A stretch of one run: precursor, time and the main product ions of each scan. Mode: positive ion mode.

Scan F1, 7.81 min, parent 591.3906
122.094	50
171.109	41
252.899	40
259.056	39
271.175	47
295.218	43
301.032	43
361.829	41
479.267	100
517.289	45
545.363	38
546.363	39
556.857	45
578.421	56
581.110	39
588.517	49
589.377	41
589.429	87

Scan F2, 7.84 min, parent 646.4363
200.988	18
205.087	20
216.144	29
223.096	29
234.155	20
235.134	21
250.143	18
262.143	33
280.154	46
284.148	20
362.162	18
474.278	49
477.334	26
586.406	36
587.404	21
590.405	19
644.405	33
646.429	100

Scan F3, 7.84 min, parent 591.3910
179.950	13
187.073	12
219.119	11
238.167	13
242.019	11
256.166	14
336.226	11
429.273	13
461.262	11
478.191	15
479.262	29
480.271	13
487.317	11
549.320	11
588.410	18
589.403	36
589.532	18
591.385	100

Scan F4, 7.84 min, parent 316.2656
96.005	18
115.838	15
121.067	18
128.048	21
149.117	17
174.085	21
178.988	18
185.118	18
190.151	21
213.132	18
238.131	15
272.252	19
286.215	27
300.231	49
301.302	19
303.278	15
314.287	35
316.267	100

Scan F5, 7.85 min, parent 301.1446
91.057	42
105.096	42
166.075	29
184.026	32
185.096	39
185.115	33
186.130	56
198.128	39
212.238	100
221.118	41
222.933	39
226.112	31
240.165	34
249.105	38
255.198	38
271.697	35
299.210	41
299.257	41

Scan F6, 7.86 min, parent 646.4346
133.105	28
145.813	19
234.149	26
250.146	20
260.121	20
262.141	32
280.155	25
284.160	20
321.137	20
387.212	18
414.266	29
474.285	40
532.284	24
534.317	23
586.406	49
587.376	17
587.416	18
646.426	100

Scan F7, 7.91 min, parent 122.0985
72.104	31
78.915	29
82.023	43
92.044	22
93.054	22
106.065	100
107.074	57
107.101	25
108.077	27

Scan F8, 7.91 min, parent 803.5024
105.874	10
185.118	11
222.131	13
233.138	10
233.163	13
246.174	23
247.174	17
259.191	15
275.218	11
302.189	23
314.209	10
329.203	14
330.214	21
388.301	12
653.649	10
738.545	10
801.564	14
803.499	100

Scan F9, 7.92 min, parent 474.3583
107.052	19
117.097	21
125.062	48
135.046	17
153.056	100
154.059	19
251.043	21
336.879	21
362.234	43
362.272	18
363.233	31
365.196	27
365.727	18
418.310	23
428.749	21
470.786	20
471.395	20
474.359	90

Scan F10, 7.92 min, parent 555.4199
107.084	28
129.987	34
135.117	24
155.068	24
179.105	28
190.121	83
227.019	25
236.132	54
279.161	42
302.211	24
388.263	27
391.281	100
392.286	27
393.341	28
402.189	27
539.430	32
552.330	32
553.857	23

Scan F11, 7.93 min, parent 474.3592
97.028	20
144.009	20
153.051	31
174.132	16
175.068	15
184.883	29
203.186	16
251.049	20
252.879	18
281.184	18
360.214	16
362.232	49
363.102	18
365.201	16
374.126	16
403.319	16
430.246	16
474.353	100

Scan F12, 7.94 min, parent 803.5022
107.965	19
159.124	22
209.144	20
217.143	24
219.167	21
233.167	32
246.167	83
288.176	25
292.175	21
301.155	22
302.183	41
329.125	22
413.262	44
414.266	25
668.443	20
801.453	23
801.521	37
803.498	100

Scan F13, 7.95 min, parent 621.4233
127.038	17
182.915	18
186.882	24
208.115	17
222.888	19
233.135	22
252.879	18
323.202	21
367.198	19
377.339	18
414.256	17
506.280	18
618.365	21
618.434	30
619.055	21
619.386	23
619.434	22
621.421	100

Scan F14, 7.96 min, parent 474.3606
91.933	18
173.037	27
209.207	17
236.735	21
249.069	84
250.070	17
250.106	23
305.131	31
306.137	21
360.210	18
361.193	100
362.196	20
362.235	31
363.218	23
435.273	17
456.754	18
470.674	19
474.355	54

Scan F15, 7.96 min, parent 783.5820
122.097	3
154.084	2
189.019	4
201.945	2
281.169	6
301.137	5
302.141	2
391.284	2
392.343	4
393.296	100
393.369	2
393.454	2
394.298	22
395.304	5
413.266	62
414.270	22
415.272	5
721.125	2

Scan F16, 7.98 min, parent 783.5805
99.969	8
158.964	7
171.006	9
301.141	24
313.204	7
391.283	48
392.282	17
393.302	29
394.302	14
413.267	100
413.321	7
414.269	33
415.277	19
416.269	9
659.760	7
779.515	6
780.513	7
781.515	7

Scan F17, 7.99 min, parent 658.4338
145.065	17
150.130	21
201.129	23
219.135	14
228.136	25
246.148	52
256.135	24
274.144	38
275.148	21
292.154	16
374.159	20
426.263	30
427.263	20
486.282	31
598.404	29
599.404	15
655.456	16
658.427	100

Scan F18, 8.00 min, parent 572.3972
174.127	9
175.114	27
202.123	41
220.132	13
230.117	9
248.127	39
249.133	13
266.139	46
267.146	10
288.126	16
348.137	10
400.242	21
401.249	9
460.262	20
461.262	15
512.371	37
513.378	10
572.392	100

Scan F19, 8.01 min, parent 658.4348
219.134	40
225.081	25
228.139	20
229.125	27
246.149	50
247.129	19
256.138	39
274.144	36
292.156	53
374.157	23
391.285	19
486.279	43
487.294	23
549.364	30
598.410	43
599.395	21
655.450	19
658.426	100

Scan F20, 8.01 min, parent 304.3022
91.063	30
96.005	33
116.070	29
120.081	31
147.099	27
162.101	30
173.081	33
174.111	36
176.073	31
176.155	31
184.115	31
212.038	27
212.237	100
213.007	29
213.242	33
273.165	29
275.159	31
304.304	66

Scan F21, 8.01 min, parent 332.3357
91.056	62
135.048	32
145.100	39
150.090	34
156.079	42
167.085	31
167.994	35
186.092	31
187.116	34
231.160	34
240.274	80
274.216	30
278.291	32
301.098	40
314.254	100
315.255	30
318.095	32
330.283	99

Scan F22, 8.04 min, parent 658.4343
95.097	63
180.097	64
189.058	66
199.123	79
201.139	73
202.067	60
228.136	100
246.155	78
257.141	62
274.156	58
293.170	59
315.145	97
404.059	62
463.281	71
598.421	67
601.451	62
612.069	63
655.402	65

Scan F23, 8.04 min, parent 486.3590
140.020	12
150.989	13
221.221	13
244.092	31
245.100	17
254.267	12
258.199	14
261.133	12
262.110	44
277.187	16
292.891	12
301.810	14
340.205	15
367.263	12
372.100	12
374.231	100
375.234	15
483.291	71

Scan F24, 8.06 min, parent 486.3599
124.088	8
131.090	8
185.075	8
240.267	7
262.105	33
291.113	9
296.269	8
317.130	7
328.288	8
374.229	80
375.234	15
376.245	10
377.190	11
378.194	9
483.283	26
484.296	10
484.487	9
486.354	100

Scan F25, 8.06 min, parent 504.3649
149.021	22
209.147	18
235.055	36
236.055	18
265.060	21
291.113	62
292.123	31
318.137	27
337.131	21
347.173	100
349.202	19
373.191	21
377.185	19
404.243	29
425.126	21
474.308	17
483.321	20
501.368	17

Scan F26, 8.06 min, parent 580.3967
122.050	5
122.097	100
123.094	11
124.087	34
125.087	5
158.964	5
184.882	6
185.137	5
237.965	4
285.139	4
292.112	7
311.119	4
311.288	5
355.088	4
411.171	5
463.782	5
577.377	5
580.398	4

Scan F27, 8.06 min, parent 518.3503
140.144	3
149.104	4
171.065	4
215.083	4
235.052	35
236.050	3
274.206	4
291.113	20
292.117	11
293.119	3
347.178	31
348.185	10
403.167	4
419.233	4
442.875	4
476.760	4
481.284	100
482.286	5

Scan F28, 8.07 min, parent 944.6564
74.107	10
103.079	11
123.136	13
184.934	11
203.058	12
244.730	12
362.916	11
401.945	11
407.145	12
481.285	22
482.279	40
483.264	25
483.295	18
485.886	11
486.353	100
487.353	32
488.375	12
495.306	15

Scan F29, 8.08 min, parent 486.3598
148.112	13
150.090	13
180.161	13
207.117	14
216.900	13
233.935	14
262.109	32
265.065	17
321.124	20
322.115	26
354.754	15
374.228	60
375.238	15
377.183	29
395.163	14
459.365	18
484.350	20
486.355	100

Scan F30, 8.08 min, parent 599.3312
105.045	4
113.070	4
129.989	3
134.995	3
226.947	4
235.118	3
262.860	4
290.894	3
313.323	4
315.258	3
365.929	4
425.331	3
479.284	3
516.854	3
553.325	3
593.350	4
594.795	4
599.324	100

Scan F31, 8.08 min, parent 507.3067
150.979	20
189.029	21
200.198	25
217.164	21
234.167	20
237.188	20
257.112	20
259.117	21
273.188	23
291.108	24
314.223	29
320.014	22
335.416	25
378.184	30
463.208	20
479.297	21
505.324	100
507.313	32

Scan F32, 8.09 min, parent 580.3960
108.075	59
122.098	73
123.091	58
125.085	65
158.966	62
232.136	74
235.136	62
300.256	70
353.099	70
354.097	90
360.154	59
408.270	62
409.160	80
466.224	100
467.261	77
486.272	65
576.866	60
578.380	60

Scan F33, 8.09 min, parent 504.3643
128.952	60
144.025	67
158.102	67
184.888	58
184.907	56
217.912	65
262.070	56
262.124	56
322.812	56
377.186	59
378.194	59
414.074	68
421.247	63
465.309	69
483.581	56
501.387	100
501.442	56
502.381	56

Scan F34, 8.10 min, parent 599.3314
96.017	15
134.997	14
158.965	13
184.897	14
191.104	15
252.044	14
257.157	15
311.300	14
312.313	16
329.230	16
376.713	14
392.284	24
409.212	14
471.386	15
493.376	13
503.440	14
597.478	16
599.324	100

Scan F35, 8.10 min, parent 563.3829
138.905	26
151.011	34
173.080	31
187.092	29
191.156	30
209.104	26
228.160	30
237.120	45
341.115	30
386.381	27
396.355	30
429.738	28
449.243	27
452.286	39
462.257	34
561.232	42
561.317	32
561.390	100

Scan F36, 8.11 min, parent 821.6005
97.071	11
118.094	11
178.115	9
179.104	9
301.143	12
357.146	9
444.795	9
451.245	9
477.307	9
492.992	11
502.673	12
533.841	11
546.697	10
621.409	9
700.004	10
724.565	9
794.565	13
821.592	100

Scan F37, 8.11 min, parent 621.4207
129.969	23
129.987	37
155.071	28
171.062	25
184.894	38
210.112	24
263.935	23
265.960	22
388.752	26
498.447	26
535.332	31
579.369	24
608.292	29
619.392	27
619.438	66
619.659	23
619.918	26
621.415	100

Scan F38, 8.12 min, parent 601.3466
116.108	7
144.052	5
158.967	6
162.908	5
183.114	5
185.882	5
208.138	5
216.059	5
242.846	7
255.261	5
330.274	6
474.229	5
524.069	5
541.850	5
598.375	5
598.407	6
599.323	11
601.341	100

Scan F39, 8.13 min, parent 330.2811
91.060	11
95.085	10
174.108	12
181.059	10
209.124	12
230.154	11
233.099	11
240.268	12
244.165	10
258.112	11
278.712	11
298.228	11
300.232	29
312.930	11
314.250	39
315.187	11
315.251	32
330.277	100

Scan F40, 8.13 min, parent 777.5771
112.958	10
225.062	9
231.113	9
246.179	13
283.266	11
284.188	13
409.264	9
437.276	11
496.498	9
526.025	10
640.934	8
693.989	9
713.698	9
764.504	10
772.714	10
774.956	9
775.893	10
777.573	100

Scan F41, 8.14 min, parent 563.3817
114.097	35
120.040	26
177.173	27
177.918	27
221.088	28
226.959	47
243.132	26
273.267	24
276.127	34
282.282	26
313.222	27
326.113	32
450.231	25
520.371	24
546.348	28
547.358	31
559.329	26
561.385	100

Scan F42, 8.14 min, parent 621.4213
107.078	14
133.984	15
135.110	13
175.909	17
202.163	14
297.287	16
312.303	14
341.189	15
355.264	14
394.151	15
465.790	14
518.816	16
554.482	14
575.056	15
618.021	14
618.400	19
619.409	38
621.415	100

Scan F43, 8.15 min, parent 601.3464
157.802	7
162.091	6
194.867	6
197.124	5
225.116	6
261.181	6
266.132	5
284.793	5
307.046	6
399.403	6
412.234	6
459.535	6
533.621	7
598.831	6
598.875	5
599.451	5
599.535	12
601.340	100

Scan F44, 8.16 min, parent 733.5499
98.984	7
158.961	8
197.118	8
232.094	9
238.951	8
239.105	7
302.256	8
319.313	7
359.180	8
367.076	7
399.348	7
475.808	8
664.399	7
708.958	8
720.018	9
720.285	7
731.498	7
733.545	100

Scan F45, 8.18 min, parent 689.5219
108.081	8
129.980	7
158.974	7
251.034	9
270.818	7
271.277	8
277.216	8
312.279	6
343.014	7
343.999	7
385.201	7
525.291	7
553.620	6
600.254	7
642.414	7
686.481	12
687.784	7
689.518	100

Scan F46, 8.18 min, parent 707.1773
133.857	86
149.068	62
153.158	72
163.080	73
207.028	68
207.782	64
221.076	65
243.225	80
271.002	64
283.056	69
284.809	72
299.076	69
431.068	69
469.358	69
513.380	84
518.321	76
704.472	66
705.473	100

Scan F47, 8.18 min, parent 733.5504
80.027	15
117.095	15
134.094	15
292.924	18
311.305	17
389.203	20
445.371	16
455.117	16
459.314	16
473.983	27
476.521	15
542.109	16
568.859	18
620.095	16
643.350	17
731.180	17
731.478	24
733.541	100

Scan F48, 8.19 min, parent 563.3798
171.101	12
185.093	11
223.167	11
226.950	11
244.095	9
255.172	11
357.074	9
392.276	9
400.211	9
418.296	9
421.686	9
463.285	13
508.288	13
510.327	12
519.355	9
521.371	10
561.389	21
563.374	100

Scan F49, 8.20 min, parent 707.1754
147.007	12
147.077	11
208.033	17
223.066	19
224.066	17
264.132	11
270.969	14
275.251	12
285.018	15
288.009	11
299.065	15
300.156	11
355.093	11
359.021	18
363.026	11
495.355	11
703.194	12
707.170	100

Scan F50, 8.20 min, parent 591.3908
87.046	21
121.025	22
156.094	19
174.876	19
193.055	25
212.082	20
213.079	20
242.016	24
242.905	20
287.746	25
319.235	22
367.129	19
479.268	27
533.385	26
548.378	19
585.252	20
589.426	51
591.383	100

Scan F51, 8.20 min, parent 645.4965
177.083	7
186.983	8
188.803	7
194.134	7
199.124	7
223.950	6
250.167	6
264.055	7
265.966	8
309.209	7
383.321	7
604.484	7
615.376	8
629.473	7
641.444	7
642.948	8
643.423	6
645.488	100

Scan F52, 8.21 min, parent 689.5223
155.051	26
169.053	21
225.071	25
256.238	28
300.087	21
360.039	26
368.790	22
379.221	23
422.250	28
459.309	24
480.413	22
581.330	22
605.336	21
618.144	21
651.925	24
663.753	32
687.467	26
689.517	100

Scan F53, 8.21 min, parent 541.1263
131.056	64
133.975	68
137.138	62
157.111	91
187.097	75
192.833	71
200.873	71
206.156	82
226.046	62
226.974	75
246.166	100
291.886	64
301.065	70
301.146	64
307.102	70
538.251	62
538.364	66
539.317	73

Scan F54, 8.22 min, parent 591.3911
112.036	17
123.086	14
137.065	17
150.979	15
229.132	14
269.088	15
315.000	16
346.003	15
363.170	14
366.097	14
445.287	16
482.290	17
534.361	14
535.324	32
545.353	15
588.343	24
589.425	23
591.383	100

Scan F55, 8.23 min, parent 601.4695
98.988	9
142.161	10
171.143	11
175.087	12
237.102	10
246.998	10
269.255	9
273.244	10
338.331	10
413.236	14
451.867	11
530.829	10
531.439	13
543.296	10
545.381	9
581.517	10
594.368	12
601.465	100

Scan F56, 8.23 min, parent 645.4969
125.141	13
137.016	13
149.136	12
218.900	11
287.145	11
294.179	11
309.202	11
333.163	10
338.851	12
366.024	11
397.159	10
448.282	10
471.857	12
583.155	11
643.409	14
643.448	14
643.544	14
645.490	100

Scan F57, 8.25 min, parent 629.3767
115.083	11
117.093	13
133.101	10
134.997	10
240.958	11
270.294	13
322.156	11
335.212	12
391.205	10
407.161	13
408.749	10
412.662	12
428.424	10
453.243	11
606.051	15
613.384	11
627.412	11
629.373	100

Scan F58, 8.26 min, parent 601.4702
98.986	39
100.110	43
107.971	50
109.095	43
113.136	47
122.096	43
129.987	40
142.158	43
148.083	40
173.167	42
249.083	39
328.166	100
329.170	44
330.182	40
383.157	43
597.882	44
598.383	50
598.877	82

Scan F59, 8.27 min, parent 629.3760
158.966	8
171.104	9
176.068	11
184.893	20
240.859	10
240.963	8
342.816	11
363.174	12
431.258	10
447.288	9
587.388	10
594.801	10
609.550	11
610.056	12
620.433	9
626.402	13
627.433	11
629.373	100

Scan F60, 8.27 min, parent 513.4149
145.100	7
151.114	7
166.075	6
177.142	6
186.132	6
198.120	6
221.218	6
227.064	6
243.927	8
246.176	6
302.093	6
304.148	6
318.794	10
359.195	7
408.786	7
453.281	6
499.207	7
513.407	100

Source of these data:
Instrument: maXis
Study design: A library of known pharmacologically active compounds was pooled by plate row and analysed by LC-MS/MS to build reference spectra for a spectral library. Each run holds a pool of compounds from one library stock plate, with no biological comparison.
Run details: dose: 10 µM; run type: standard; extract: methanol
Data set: NIH Pharmacologically Active Library
